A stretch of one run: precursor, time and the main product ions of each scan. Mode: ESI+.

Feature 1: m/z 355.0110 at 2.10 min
#mz|intensity
238.9975|6
247.1353|15
293.0484|34
295.0300|52
309.0291|100
311.0147|13
337.0272|60

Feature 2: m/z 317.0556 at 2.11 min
#mz|intensity
171.1380|4
189.2031|5
239.1442|5
259.0640|4
271.0101|67
289.1354|35
299.0902|100
300.1776|24

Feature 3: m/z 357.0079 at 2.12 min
#mz|intensity
241.0310|6
247.1401|14
295.0265|38
297.0003|49
310.1503|7
311.0504|100
313.0562|12
338.1537|5
339.0585|60

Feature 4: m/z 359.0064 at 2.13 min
#mz|intensity
242.9915|6
247.0901|14
296.0170|5
297.0108|40
297.9910|7
299.0050|52
312.0613|13
313.0035|100
315.0273|13
339.0410|5
340.0341|10
341.0143|57

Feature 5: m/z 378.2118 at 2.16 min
#mz|intensity
97.0924|30
99.0727|45
101.1326|22
111.0244|12
113.1390|20
115.1187|39
123.0815|22
137.1471|10
141.1736|23
155.1749|12
157.0358|38
248.2407|14
331.0748|12
332.0032|25
333.0289|100
343.2260|21
360.3023|49
361.1486|49

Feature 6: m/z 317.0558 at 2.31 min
#mz|intensity
169.2155|5
173.2029|5
192.7789|5
215.0627|4
235.2225|7
255.3003|9
257.2443|14
259.2621|5
271.1530|46
273.2949|6
275.2307|7
281.2854|5
282.1575|5
285.1860|5
289.1357|37
298.3014|16
299.1715|100
300.1829|25

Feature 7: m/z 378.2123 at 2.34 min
#mz|intensity
88.1199|47
97.0593|24
99.0673|33
101.1155|21
111.1185|16
113.1140|13
115.0673|35
123.1249|17
141.1330|16
157.0698|29
248.1483|23
315.2019|14
318.2740|15
343.2251|18
360.2214|66
361.1449|61
369.3516|89
378.2092|100

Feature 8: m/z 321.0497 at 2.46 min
#mz|intensity
195.0753|100
303.2563|15

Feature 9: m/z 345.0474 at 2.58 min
#mz|intensity
104.9922|21
127.0155|3
148.9974|5
180.9783|2
189.0287|1
219.0393|5
227.0679|4
249.0499|6
262.9815|15
267.0600|2
313.0215|12
345.0473|100

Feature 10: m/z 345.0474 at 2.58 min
#mz|intensity
262.9409|100
271.1019|6
285.0566|8
313.0394|35
327.0928|10
328.3330|21

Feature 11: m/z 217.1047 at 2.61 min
#mz|intensity
111.1004|8
152.9081|4
155.0876|14
159.1295|11
171.2065|14
173.1294|100
176.0939|5
189.2029|22
198.0779|9
199.1192|48

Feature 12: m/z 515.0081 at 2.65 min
#mz|intensity
104.9921|33
186.9954|100
268.9164|4
268.9984|47

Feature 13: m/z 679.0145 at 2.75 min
#mz|intensity
104.9921|11
186.9954|49
268.9161|12
268.9984|100
350.9185|20

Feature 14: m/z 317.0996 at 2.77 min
#mz|intensity
147.1505|8
171.0983|8
213.0996|24
218.9340|27
229.0630|24
235.0823|97
243.1814|9
255.1721|8
257.1651|34
259.1784|24
271.1841|11
273.2173|23
275.1858|11
285.1200|16
289.2402|9
298.2436|8
299.1961|100
300.2353|33

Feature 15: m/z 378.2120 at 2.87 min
#mz|intensity
99.0853|73
101.0902|25
111.1240|37
113.1110|45
115.0857|70
123.1242|36
137.1056|17
141.1200|51
157.1243|74
159.1228|17
248.1660|43
289.3156|24
290.3192|19
296.1450|26
318.2421|36
343.2213|43
360.2355|83
361.1658|100

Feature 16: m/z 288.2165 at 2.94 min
#mz|intensity
85.0475|22
106.0881|7
229.1282|100
270.1819|11
271.1258|19

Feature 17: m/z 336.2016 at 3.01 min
#mz|intensity
99.0859|9
101.0982|7
111.1232|5
115.1344|6
123.1221|9
131.1131|5
137.1770|6
164.2156|6
236.2184|6
248.1741|8
276.1456|14
277.1937|16
278.2539|8
290.3128|5
301.1405|11
318.1838|92
319.1248|31
336.2048|100

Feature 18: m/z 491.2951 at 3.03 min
#mz|intensity
109.0593|6
113.1214|14
115.1531|10
123.0274|18
125.1414|8
136.9487|7
157.0371|13
362.2301|34
415.3058|6
417.2567|7
432.2937|23
434.3298|7
447.4040|7
457.0904|31
460.3485|9
473.4194|19
474.4119|100
475.2903|59

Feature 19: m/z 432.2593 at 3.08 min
#mz|intensity
123.0831|6
127.0662|5
251.1907|4
275.1518|7
313.3273|5
320.9513|12
323.1174|10
333.2134|7
335.1718|6
345.2256|8
373.2145|15
375.2653|10
377.2604|7
387.2570|12
397.3481|6
398.3447|14
415.2128|97
416.2444|100

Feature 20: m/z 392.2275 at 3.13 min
#mz|intensity
97.0663|21
101.0489|10
113.0698|22
115.0843|11
123.0658|14
125.0831|8
127.0692|9
157.1542|24
171.1656|9
204.0854|12
329.3266|14
332.2501|9
337.0655|90
341.2318|9
357.2876|31
373.3821|13
374.3033|66
375.1950|100

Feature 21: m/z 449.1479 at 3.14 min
#mz|intensity
393.1204|100
431.3362|12

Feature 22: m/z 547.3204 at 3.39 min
#mz|intensity
227.0764|10
271.0613|8
357.1648|9
417.1800|30
449.0905|16
459.2917|11
471.2390|7
485.4052|9
487.3207|13
489.3082|13
503.4069|17
511.2716|13
512.2772|13
528.5980|25
529.3543|86
530.2330|72
538.3266|8
547.3179|100

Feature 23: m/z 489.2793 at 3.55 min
#mz|intensity
283.0961|10
357.1921|7
359.2684|24
361.1076|10
369.2724|8
401.2799|14
412.2198|14
426.3739|10
429.2418|21
431.3031|8
443.3722|8
445.2606|8
453.3289|13
454.3303|18
470.3102|12
471.3413|100
472.3324|73
480.7276|58

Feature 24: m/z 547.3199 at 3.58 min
#mz|intensity
286.2293|8
357.2673|10
361.2293|8
417.2271|49
435.1789|10
449.0701|20
459.4300|18
470.4275|9
487.2897|21
489.3992|12
501.4368|10
503.4604|13
511.7617|18
512.4837|19
515.4018|9
528.7126|26
529.4493|100
530.3403|64

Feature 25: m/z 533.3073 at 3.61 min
#mz|intensity
275.2288|8
343.2180|8
403.2693|29
435.1887|11
445.2774|14
457.3402|8
469.5256|8
471.5241|7
473.2440|21
475.3887|17
489.2568|11
497.4187|14
498.4306|23
501.3644|11
515.3540|100
516.4050|43
522.1898|7
524.8537|51

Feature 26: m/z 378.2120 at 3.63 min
#mz|intensity
97.0553|55
99.1087|74
101.1024|26
113.0701|36
115.0308|62
123.0888|36
125.1442|16
141.1042|26
142.1641|13
155.1324|23
157.0233|61
171.0290|14
231.2403|14
248.1623|42
318.2237|18
343.1944|36
360.1523|100
361.1792|96

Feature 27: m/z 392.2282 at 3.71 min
#mz|intensity
95.1053|12
97.0474|17
99.0130|28
111.0516|11
113.0264|27
115.1042|14
123.1581|11
141.1343|10
149.0977|10
157.0670|29
315.2249|9
329.2464|14
332.0907|9
356.2622|13
357.1370|39
373.4619|15
374.3252|64
375.2421|100

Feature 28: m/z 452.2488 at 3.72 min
#mz|intensity
97.0742|11
99.0545|21
113.0755|19
115.1173|10
123.1271|11
157.0695|14
322.2002|13
388.2687|33
392.2199|22
395.1513|15
396.1123|35
406.3264|13
416.3744|12
417.2907|10
418.2932|10
433.3953|37
434.2924|100
435.2567|55

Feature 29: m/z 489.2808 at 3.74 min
#mz|intensity
123.1216|10
197.1867|7
313.2479|6
359.2552|15
391.1355|7
401.2681|23
412.3891|9
429.2562|22
431.1602|21
443.3550|10
444.4264|7
445.2634|9
453.5275|18
454.3685|12
457.2473|7
471.2816|100
472.3007|87
480.8458|50

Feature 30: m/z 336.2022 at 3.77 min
#mz|intensity
101.1301|5
111.1200|7
113.0856|4
115.1122|14
215.1464|8
222.1930|6
248.2848|10
260.2144|7
275.3376|4
276.2306|10
278.1929|13
285.2595|10
292.3557|6
300.3692|21
301.2722|8
318.3064|100
319.2833|45

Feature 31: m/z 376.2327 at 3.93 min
#mz|intensity
97.0711|13
99.0607|31
109.0794|4
111.1324|7
113.0299|9
115.1565|7
123.0969|6
141.0446|6
157.0424|45
169.1866|8
246.2200|6
299.1877|7
313.1641|7
316.3136|5
341.0960|43
357.3828|4
358.3782|24
359.1982|100

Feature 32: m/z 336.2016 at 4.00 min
#mz|intensity
99.0823|8
101.1010|11
109.0880|10
113.1247|5
115.0957|14
123.1670|7
131.0368|6
164.1752|6
169.1147|6
188.0873|5
206.2335|6
222.1636|10
248.2644|9
276.2110|12
278.3384|7
301.3272|9
318.2242|100
319.3040|45

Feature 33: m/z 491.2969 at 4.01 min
#mz|intensity
111.0744|15
113.1175|14
115.1255|11
123.0444|30
141.1012|12
155.1353|10
157.1241|16
248.1503|10
362.2431|44
425.4339|10
432.2665|24
447.4331|14
450.2155|12
455.5168|11
457.3379|43
473.4482|34
474.4140|100
475.2455|96

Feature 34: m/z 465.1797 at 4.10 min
#mz|intensity
387.2186|62
408.4218|6
409.1809|92
433.2089|100
447.4030|8

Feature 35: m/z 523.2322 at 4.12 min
#mz|intensity
123.1292|15
295.1676|13
337.1331|12
351.2974|12
393.2933|24
409.2386|14
423.3073|15
425.2765|14
435.3467|25
449.2346|15
461.4285|13
463.2653|47
465.2401|80
477.3410|15
487.3562|12
504.6093|53
505.3653|100
506.2223|16

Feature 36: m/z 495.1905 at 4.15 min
#mz|intensity
369.2291|12
439.1803|100

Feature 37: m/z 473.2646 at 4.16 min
#mz|intensity
269.0726|10
283.1070|13
341.1913|9
343.2264|27
369.3372|11
385.2191|22
399.2881|10
409.2597|10
413.2767|17
415.3014|13
417.3183|10
427.2950|14
437.3227|24
438.3365|14
454.4949|14
455.2829|100
456.3306|67
473.2662|90

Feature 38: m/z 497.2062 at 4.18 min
#mz|intensity
197.0806|13
401.2664|43
419.2629|100
439.2384|6
440.2115|23
441.1990|12
447.2105|22
465.2583|58
479.2461|31

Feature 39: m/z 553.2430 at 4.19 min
#mz|intensity
265.1786|4
293.1417|4
295.1576|5
309.1349|9
323.1823|6
339.0405|5
351.2420|4
365.1579|6
423.2369|13
437.3035|4
463.2963|4
465.2239|7
479.2625|6
493.2369|12
495.2259|100
534.4858|6
535.3403|20
536.3367|6

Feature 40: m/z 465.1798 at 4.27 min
#mz|intensity
387.1808|47
408.4830|5
409.0976|100
433.1354|73

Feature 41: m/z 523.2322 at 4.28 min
#mz|intensity
265.2134|14
309.2692|13
321.0614|12
335.1681|14
351.2267|13
393.2074|26
409.2462|16
423.1844|11
425.0794|15
435.4792|22
447.5334|14
449.1258|17
463.2574|47
465.2249|88
487.2902|12
504.4424|48
505.3273|100
506.1025|17

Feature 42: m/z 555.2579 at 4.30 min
#mz|intensity
425.2307|7
465.3783|9
495.2543|5
496.4058|6
497.2582|100
537.3770|12
546.9470|5

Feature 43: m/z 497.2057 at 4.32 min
#mz|intensity
197.0545|13
401.2214|42
419.2020|100
440.1730|11
441.1414|8
447.1682|22
465.1783|57
479.2114|28

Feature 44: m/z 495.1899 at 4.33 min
#mz|intensity
369.2036|11
439.1918|100

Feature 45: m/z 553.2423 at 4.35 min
#mz|intensity
99.0440|8
123.0416|31
137.0574|17
193.0834|19
195.0994|11
207.0999|9
209.0792|18
237.1081|13
251.1244|13
253.1438|8
267.1213|17
293.1353|8
309.1310|18
323.1533|10
423.1953|10
439.1273|29
495.1898|100
553.2476|51

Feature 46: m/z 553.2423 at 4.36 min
#mz|intensity
237.1708|4
251.2119|4
309.2839|5
323.2973|4
423.2713|9
465.2238|12
466.2437|5
479.3040|4
480.9849|7
493.3022|9
495.1780|100
534.3994|6
535.3448|22

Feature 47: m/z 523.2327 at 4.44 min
#mz|intensity
305.1916|4
337.1375|4
393.2055|12
423.4413|6
461.4293|4
463.3367|14
465.2432|100
487.4707|5
504.6664|13
505.4485|22
506.3081|5

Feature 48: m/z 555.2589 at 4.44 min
#mz|intensity
425.3592|5
465.4131|9
495.2696|6
496.3329|10
497.2664|100
537.4478|9
546.7859|6

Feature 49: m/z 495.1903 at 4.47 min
#mz|intensity
369.2190|12
439.1386|100

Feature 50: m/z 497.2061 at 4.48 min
#mz|intensity
97.0046|17
181.0261|23
189.0311|21
195.0416|39
196.0451|19
197.0574|49
241.0624|14
245.0936|100
301.1562|32
313.1199|15
314.1232|35
370.1860|71
371.1883|25
401.2084|50
419.2196|14
439.1279|19
440.1314|85
441.1337|39

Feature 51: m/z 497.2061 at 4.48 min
#mz|intensity
197.0615|13
370.2654|9
371.3167|5
401.2548|47
419.2486|100
439.2109|19
440.1763|81
441.1556|37
447.1995|20
465.1960|58
479.2233|30

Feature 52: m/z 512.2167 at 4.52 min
#mz|intensity
381.2563|5
466.2223|7
467.2591|27
493.4414|5
494.4916|14
495.2760|100
503.2936|7

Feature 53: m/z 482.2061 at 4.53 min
#mz|intensity
421.4200|4
463.4675|7
464.4533|20
465.2427|100

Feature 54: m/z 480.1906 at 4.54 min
#mz|intensity
423.1318|6
461.3961|5
462.5459|14
463.1882|100

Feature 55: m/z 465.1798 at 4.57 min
#mz|intensity
387.2306|65
408.2920|6
409.1681|69
433.1887|100

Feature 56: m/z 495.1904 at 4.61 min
#mz|intensity
369.2361|11
439.1362|100

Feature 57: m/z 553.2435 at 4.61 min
#mz|intensity
98.9105|6
168.1395|7
185.7872|6
195.0409|9
237.1090|7
276.0598|6
347.9288|7
354.7881|6
369.1822|12
411.3014|6
437.3799|6
439.1285|34
495.1906|100

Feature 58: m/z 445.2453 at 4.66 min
#mz|intensity
123.1440|7
197.0956|7
255.0999|7
313.1486|12
315.2156|8
341.2114|7
347.0770|9
369.3524|6
384.7210|7
385.3640|10
387.3231|10
399.2896|21
409.3737|22
426.5240|17
427.3308|100
428.2567|44
429.1944|36
436.8280|19

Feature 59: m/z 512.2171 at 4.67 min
#mz|intensity
184.1223|4
382.3544|5
434.1955|4
451.3403|4
452.2751|5
453.2723|5
454.4657|7
477.3647|7
493.3438|8
494.3524|25
495.2940|100
503.5131|7

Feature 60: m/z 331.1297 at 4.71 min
#mz|intensity
83.0595|10
174.9922|71
181.0415|6
227.0417|11
231.0324|38
252.9370|4
275.0558|100
313.1988|23
314.1823|6

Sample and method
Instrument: LTQ Velos ETD
Method: LC-MS/MS lipidomics positive mode
Run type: pooled QC
Data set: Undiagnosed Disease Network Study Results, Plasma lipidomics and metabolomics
